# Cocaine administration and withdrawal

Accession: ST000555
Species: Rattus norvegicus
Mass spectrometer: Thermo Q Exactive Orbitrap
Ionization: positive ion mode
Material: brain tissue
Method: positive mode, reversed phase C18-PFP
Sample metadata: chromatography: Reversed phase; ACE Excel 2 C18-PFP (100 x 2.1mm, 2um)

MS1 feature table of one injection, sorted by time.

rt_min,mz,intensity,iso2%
2.51,746.5,3.2e4,-
2.52,704.2,1.3e5,-
2.52,179.2,6.0e4,-
2.52,228.2,5.4e4,-
2.52,295.3,4.7e4,-
2.52,486.2,4.7e4,-
2.52,316.2,4.2e4,-
2.52,983.6,3.9e4,-
2.52,143.2,3.5e4,-
2.53,284.3,3.3e4,-
2.53,300.0,8.8e4,-
2.53,358.3,3.4e4,-
2.53,285.2,3.3e4,-
2.53,736.5,3.2e4,-
2.53,369.4,3.1e4,-
2.54,414.0,1.4e5,-
2.54,167.2,9.2e4,-
2.54,361.2,8.9e4,-
2.54,254.1,8.3e4,-
2.54,433.4,7.8e4,-
2.54,258.0,7.6e4,-
2.54,797.7,6.1e4,-
2.54,362.3,5.6e4,-
2.54,192.2,5.2e4,-
2.54,363.3,4.8e4,-
2.54,286.0,4.7e4,-
2.54,381.2,4.5e4,-
2.54,581.3,4.2e4,-
2.54,536.7,3.9e4,-
2.54,636.6,3.7e4,-
2.54,334.3,3.4e4,-
2.54,556.5,3.0e4,-
2.55,151.2,1.5e5,-
2.55,598.6,1.3e5,-
2.55,96.1,1.1e5,-
2.55,572.7,9.3e4,-
2.55,448.8,6.7e4,-
2.55,390.1,6.4e4,-
2.55,564.8,5.8e4,-
2.55,582.9,5.4e4,-
